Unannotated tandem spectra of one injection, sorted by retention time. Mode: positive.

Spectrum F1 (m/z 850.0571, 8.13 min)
807.9982; 999 / 808.9902; 284 / 675.9928; 218 / 850.0634; 182 / 285.8236; 158 / 421.8768; 151
359.9577; 141 / 765.9081; 118 / 809.0360; 116 / 830.4073; 104 / 236.9627; 102 / 248.9103; 102
284.8203; 93 / 302.9921; 93 / 676.9623; 93 / 258.9538; 91 / 447.3294; 91 / 682.2470; 91

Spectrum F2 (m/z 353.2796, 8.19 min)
353.2794; 999 / 351.2440; 269 / 207.0959; 186 / 312.1921; 139 / 95.0166; 111 / 331.3201; 89
255.1261; 72 / 349.3202; 69

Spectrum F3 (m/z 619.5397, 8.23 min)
619.5386; 999 / 540.0126; 411 / 267.9423; 309 / 413.9540; 235 / 555.0549; 235 / 477.9681; 224
371.9656; 221 / 457.9751; 211 / 248.9264; 200 / 220.0910; 184 / 253.0840; 180 / 330.9341; 180
455.9881; 180 / 164.9639; 177 / 269.9358; 177 / 413.9792; 170 / 290.9289; 166 / 617.4139; 160

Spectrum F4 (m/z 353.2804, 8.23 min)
353.2774; 999 / 331.3036; 206 / 296.9301; 189 / 175.1063; 164 / 218.1061; 139 / 140.9107; 120
222.0391; 120 / 167.0735; 95 / 251.1159; 92 / 159.1163; 47 / 213.0145; 36

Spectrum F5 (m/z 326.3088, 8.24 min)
285.2810; 999 / 267.2732; 332 / 286.2792; 173 / 93.0771; 134 / 268.2709; 129 / 261.2455; 127
97.1050; 117 / 309.2215; 113 / 95.0886; 111 / 173.1638; 106 / 303.2846; 104 / 257.2418; 102
285.2136; 94 / 263.1244; 92 / 286.2459; 90 / 99.1165; 88 / 195.1772; 83 / 288.2820; 83

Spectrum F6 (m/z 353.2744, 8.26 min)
332.3025; 999 / 313.2926; 971 / 311.1407; 930 / 351.2063; 930 / 230.1369; 805 / 331.3243; 805
289.0770; 791 / 184.8855; 735 / 333.3183; 722 / 331.2922; 694 / 247.1289; 638 / 236.0266; 527
351.1753; 527 / 351.2309; 527 / 265.1014; 513 / 222.0441; 500 / 333.1083; 472 / 296.2787; 430

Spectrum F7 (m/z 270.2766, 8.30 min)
254.2463; 999 / 230.1310; 977 / 150.9260; 755

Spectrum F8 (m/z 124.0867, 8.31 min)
124.0884; 999 / 124.1601; 39

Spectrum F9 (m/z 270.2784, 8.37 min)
212.1546; 999 / 95.0881; 546 / 227.0017; 535 / 191.1179; 381 / 176.0729; 268 / 117.9856; 257

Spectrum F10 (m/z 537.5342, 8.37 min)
282.2743; 999 / 283.2853; 378 / 281.2940; 198 / 299.3010; 193 / 300.3120; 178 / 534.4067; 101
254.2545; 73 / 300.2602; 70 / 366.9998; 63 / 343.1621; 62 / 205.0292; 56 / 451.0218; 55
535.4467; 55 / 279.8824; 48 / 488.7868; 44 / 283.1572; 26

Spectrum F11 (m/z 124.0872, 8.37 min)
124.0842; 999 / 119.9275; 121 / 116.9555; 117 / 107.0588; 74

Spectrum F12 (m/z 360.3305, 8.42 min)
360.3260; 999 / 249.2536; 137 / 335.7491; 132 / 162.9060; 119 / 191.9030; 119 / 125.0962; 118
165.1656; 114 / 162.8447; 105 / 229.1104; 102 / 326.1151; 98 / 267.2670; 63 / 299.1339; 53
312.8923; 51 / 163.0014; 40 / 358.3643; 23

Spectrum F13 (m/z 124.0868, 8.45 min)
124.0856; 999 / 123.0891; 50 / 123.9631; 33

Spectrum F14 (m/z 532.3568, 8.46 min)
361.1893; 999 / 473.3148; 710 / 249.0618; 383 / 474.3122; 331 / 417.2622; 324 / 362.1979; 286
305.1360; 246 / 200.0882; 151 / 418.2629; 142 / 473.2679; 140 / 292.1203; 137 / 459.3864; 128
305.0146; 121 / 417.2064; 111 / 306.1360; 109 / 495.3188; 109 / 362.1339; 107 / 497.3889; 102

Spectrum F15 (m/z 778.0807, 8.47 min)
693.9939; 999 / 693.9420; 508 / 778.0911; 372 / 225.9315; 299 / 429.9561; 271 / 341.1523; 258
317.9398; 247 / 419.9861; 219 / 521.9717; 195 / 297.9352; 178 / 318.9429; 174 / 450.9454; 167
663.3395; 164 / 284.7994; 153 / 513.9455; 153 / 559.5105; 153 / 561.9460; 143 / 735.9962; 139

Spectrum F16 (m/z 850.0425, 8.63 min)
808.0050; 999 / 675.9802; 312 / 850.0512; 199 / 809.0068; 135 / 245.9419; 95 / 635.9890; 89
321.8214; 88 / 257.9338; 75 / 807.8798; 68 / 249.8842; 65 / 655.9423; 62 / 271.0364; 60
388.9697; 60 / 259.9602; 59 / 319.9321; 59 / 308.1181; 58 / 452.9227; 58 / 185.1202; 57

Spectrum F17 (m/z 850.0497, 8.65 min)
807.9987; 999 / 850.0516; 573 / 809.0022; 192 / 675.9476; 144 / 391.9414; 127 / 245.9381; 123
523.9676; 114 / 258.9746; 103 / 563.9382; 90 / 359.9421; 83 / 808.9567; 79 / 655.9844; 74
347.9816; 71 / 254.9742; 68 / 461.9942; 68 / 676.9391; 68 / 101.0627; 65 / 411.8740; 63

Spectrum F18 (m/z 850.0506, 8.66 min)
807.9937; 999 / 850.0452; 281 / 809.0123; 236 / 807.8965; 140 / 676.0013; 128 / 676.9838; 114
236.9674; 84 / 523.9525; 81 / 563.9620; 74 / 267.1349; 71 / 789.9649; 70 / 421.8420; 68
299.9121; 64 / 391.9393; 60 / 392.9362; 60 / 385.7815; 58 / 292.9208; 57 / 807.8206; 56

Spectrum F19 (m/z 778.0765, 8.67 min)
693.9828; 999 / 736.0280; 186 / 778.0720; 180 / 387.2336; 172 / 694.9956; 161 / 117.0879; 151
400.7013; 132 / 693.8875; 132 / 166.0885; 128 / 393.2812; 126 / 621.3903; 124 / 225.9238; 117
299.9254; 117 / 418.9967; 113 / 434.3796; 109 / 392.9166; 107 / 139.0705; 98 / 321.0821; 96

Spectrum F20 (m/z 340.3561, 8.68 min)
338.3368; 999 / 93.0617; 447 / 321.3252; 360 / 111.0782; 323 / 128.1151; 310 / 97.0550; 267
312.0188; 186

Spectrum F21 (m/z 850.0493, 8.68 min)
808.0040; 999 / 675.9895; 352 / 543.9710; 183 / 809.0006; 173 / 695.9824; 140 / 248.9222; 133
340.9101; 125 / 676.9665; 111 / 275.8841; 106 / 508.9374; 106 / 524.9993; 104 / 117.0929; 101
226.9858; 99 / 807.9258; 94 / 412.9418; 92 / 348.9790; 91 / 342.9246; 89 / 563.9613; 89

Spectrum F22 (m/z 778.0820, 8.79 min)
693.9924; 999 / 736.0366; 415 / 735.9876; 312 / 320.6543; 292 / 737.0350; 292 / 159.1180; 280
287.9987; 280 / 449.9467; 265 / 447.3567; 245 / 778.0757; 233 / 608.9142; 221 / 353.1651; 217
429.8974; 213 / 233.1433; 205 / 235.9749; 194 / 542.9540; 194 / 175.1334; 190 / 317.9427; 190

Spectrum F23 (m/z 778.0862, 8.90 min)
693.9863; 999 / 737.0563; 317 / 694.9797; 165 / 162.9698; 144 / 698.4517; 144 / 736.0262; 134
364.7510; 131 / 461.0234; 126 / 162.9000; 124 / 246.9170; 124 / 469.9122; 116 / 549.2838; 111
357.9131; 108 / 335.9636; 106 / 535.0378; 106 / 449.9718; 103 / 561.0427; 103 / 561.9850; 103

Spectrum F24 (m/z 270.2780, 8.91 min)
270.2791; 999 / 228.1859; 47

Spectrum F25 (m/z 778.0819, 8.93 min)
693.9989; 999 / 581.9777; 281 / 695.0052; 281 / 318.9190; 260 / 693.9167; 223 / 270.8116; 202
198.9769; 187 / 736.0982; 184 / 269.9860; 178 / 389.9344; 172 / 409.9311; 169 / 736.0404; 169
297.9407; 163 / 173.1190; 157 / 227.1109; 148 / 317.9220; 145 / 699.4749; 142 / 235.9637; 139

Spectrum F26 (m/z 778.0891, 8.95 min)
694.0007; 999 / 778.0880; 603 / 736.0526; 393 / 429.9557; 269 / 449.9567; 248 / 735.9753; 236
736.0190; 225 / 579.9763; 216 / 414.2832; 165 / 246.9041; 151 / 116.0722; 148 / 561.9197; 145
441.2910; 142 / 267.9950; 139 / 264.9495; 133 / 315.9545; 133 / 496.2550; 130 / 418.9950; 124

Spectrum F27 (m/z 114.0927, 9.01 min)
114.0919; 999 / 90.9395; 129

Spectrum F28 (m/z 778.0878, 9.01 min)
693.9930; 999 / 778.0785; 432 / 694.9953; 332 / 736.0324; 313 / 228.9377; 195 / 561.9679; 166
693.9046; 150 / 114.0910; 145 / 439.1960; 142 / 385.1425; 135 / 235.0260; 133 / 371.0943; 126
607.1837; 126 / 495.2455; 123 / 155.9808; 116 / 368.9909; 116 / 117.0892; 114 / 663.4423; 112

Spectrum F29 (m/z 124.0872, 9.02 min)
124.0847; 999 / 105.1673; 27

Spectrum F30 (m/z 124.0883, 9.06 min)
124.0865; 999 / 97.0573; 53

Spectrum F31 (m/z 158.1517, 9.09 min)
158.1536; 999 / 112.0800; 208

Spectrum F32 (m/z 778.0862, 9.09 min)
693.9845; 999 / 371.1017; 537 / 356.0777; 389 / 359.0175; 314 / 246.9098; 238 / 695.0024; 238
778.0910; 238 / 225.0411; 235 / 561.9674; 235 / 449.9467; 229 / 373.0999; 217 / 361.0326; 205
299.0704; 196 / 663.4205; 193 / 569.9396; 187 / 285.0064; 178 / 143.0639; 175 / 446.1144; 175

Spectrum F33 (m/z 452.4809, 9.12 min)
101.0377; 999 / 173.0956; 929 / 268.9168; 721 / 450.2563; 693 / 314.9892; 541 / 237.0692; 471
256.2311; 471 / 260.0229; 444

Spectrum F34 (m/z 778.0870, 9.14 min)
693.9859; 999 / 694.9834; 382 / 355.0667; 352 / 736.0640; 315 / 299.0722; 295 / 225.9282; 282
737.0382; 275 / 215.0199; 228 / 165.1279; 201 / 663.4080; 198 / 333.1442; 194 / 359.9501; 191
271.9781; 184 / 551.3483; 184 / 175.1255; 171 / 439.1998; 171 / 318.9341; 161 / 356.0437; 158

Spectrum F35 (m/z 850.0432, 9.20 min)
808.0065; 999 / 850.0454; 311 / 808.9961; 227 / 675.9927; 153 / 371.0983; 137 / 543.9575; 114
431.9469; 94 / 284.9940; 92 / 432.9354; 80 / 248.9189; 72 / 342.9085; 71 / 337.9051; 67
356.0447; 66 / 355.0681; 64 / 305.0159; 61 / 373.1050; 58 / 471.9783; 56 / 655.9684; 56

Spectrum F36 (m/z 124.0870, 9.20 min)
124.0883; 999 / 105.9423; 86

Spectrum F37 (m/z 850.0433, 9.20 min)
808.0018; 999 / 850.0394; 440 / 808.9959; 198 / 675.9993; 192 / 807.9186; 166 / 371.0981; 138
445.1328; 129 / 357.0612; 116 / 675.9458; 97 / 233.1788; 87 / 563.9731; 86 / 543.9684; 72
429.0934; 69 / 370.3512; 68 / 373.1055; 63 / 655.9876; 63 / 354.9894; 61 / 355.0809; 60

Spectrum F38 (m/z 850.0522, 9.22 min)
807.9952; 999 / 850.0501; 317 / 809.0067; 273 / 371.1039; 110 / 324.9326; 103 / 431.9415; 101
563.9824; 96 / 299.9133; 89 / 807.8284; 83 / 584.9663; 80 / 571.0318; 78 / 473.9644; 72
525.3431; 72 / 471.9444; 70 / 115.0750; 68 / 245.9355; 68 / 396.1740; 67 / 411.9770; 66

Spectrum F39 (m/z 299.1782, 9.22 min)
299.1823; 999 / 153.7899; 101 / 154.0796; 41

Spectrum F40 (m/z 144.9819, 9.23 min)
121.9666; 999 / 144.9858; 723 / 86.0939; 322 / 122.8422; 92 / 121.9415; 51

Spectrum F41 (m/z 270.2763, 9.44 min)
270.2782; 999 / 254.2480; 107

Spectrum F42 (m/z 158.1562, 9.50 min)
158.1533; 999 / 111.1215; 182 / 102.0963; 118 / 117.9609; 94 / 115.9586; 66 / 100.0758; 30

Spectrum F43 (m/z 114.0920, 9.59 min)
114.0937; 999 / 113.0325; 81

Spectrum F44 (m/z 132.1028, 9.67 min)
132.1040; 999 / 86.0967; 50

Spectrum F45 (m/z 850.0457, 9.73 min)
808.0063; 999 / 807.9357; 508 / 850.0444; 334 / 808.9999; 271 / 563.9669; 258 / 321.9285; 129
675.9928; 127 / 452.9289; 112 / 460.9827; 108 / 373.1073; 106 / 247.9293; 100 / 339.9394; 99
807.7661; 99 / 166.0994; 93 / 179.1338; 93 / 543.9385; 91 / 247.1186; 89 / 297.9460; 89

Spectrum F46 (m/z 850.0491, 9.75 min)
808.0013; 999 / 850.0529; 776 / 809.0026; 267 / 808.9554; 223 / 451.9548; 182 / 232.9278; 142
181.1019; 136 / 675.9819; 127 / 339.9224; 114 / 561.9854; 114 / 429.0701; 107 / 528.6421; 107
675.9358; 107 / 192.1152; 105 / 357.0043; 105 / 175.1444; 103 / 583.9180; 103 / 790.0054; 96

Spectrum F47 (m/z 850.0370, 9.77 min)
807.9997; 999 / 850.0444; 400 / 807.9364; 322 / 809.0041; 231 / 807.8181; 153 / 676.0072; 152
225.9242; 132 / 846.5643; 123 / 247.9204; 118 / 656.0005; 111 / 229.9146; 102 / 151.1400; 100
256.9751; 95 / 289.1989; 95 / 528.9100; 95 / 442.0073; 92 / 431.9386; 88 / 451.9283; 88

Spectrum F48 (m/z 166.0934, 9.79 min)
166.0966; 999 / 124.0846; 199 / 120.0804; 134 / 121.0385; 46

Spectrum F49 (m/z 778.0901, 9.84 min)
693.9966; 999 / 736.0083; 398 / 297.9308; 380 / 242.7718; 272 / 581.9577; 235 / 223.9344; 197
157.1199; 180 / 505.1516; 177 / 258.9479; 170 / 315.9491; 166 / 337.9385; 150 / 521.9525; 150
455.1092; 146 / 693.7980; 146 / 430.9362; 139 / 317.9304; 133 / 368.9796; 133 / 426.3329; 133

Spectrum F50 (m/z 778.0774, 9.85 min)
694.0001; 999 / 778.0782; 441 / 736.0533; 427 / 736.0160; 396 / 347.9981; 201 / 117.0599; 187
737.0675; 173 / 285.0824; 170 / 561.9985; 167 / 549.4737; 156 / 561.9594; 150 / 348.7219; 144
368.9905; 141 / 621.4128; 141 / 611.0968; 136 / 693.8986; 136 / 355.0733; 130 / 440.0026; 130

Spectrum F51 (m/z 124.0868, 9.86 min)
124.0877; 999 / 124.0663; 131 / 124.0324; 42 / 123.9633; 27

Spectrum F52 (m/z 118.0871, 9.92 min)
118.0857; 999 / 98.9523; 129

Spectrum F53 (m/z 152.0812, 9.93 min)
124.0896; 999 / 90.8582; 712 / 130.8615; 574 / 91.0573; 542 / 92.0506; 478

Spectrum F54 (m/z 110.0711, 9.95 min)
97.0149; 999 / 98.9607; 615

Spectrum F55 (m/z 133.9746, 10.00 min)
123.9638; 999 / 92.9052; 808 / 84.9612; 701 / 119.9499; 595 / 92.9417; 510 / 110.8971; 149

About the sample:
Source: Staphylococcus capitis
Acquired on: maXis
Preparation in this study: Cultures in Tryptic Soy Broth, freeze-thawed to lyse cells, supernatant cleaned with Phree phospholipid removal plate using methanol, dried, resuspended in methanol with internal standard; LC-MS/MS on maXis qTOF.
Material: bacterial culture supernatant extract
Extract: methanol
Medium: Tryptic Soy Broth
Setting: healthy human skin isolate
Dataset: Staphylococcus healthy skin isolates
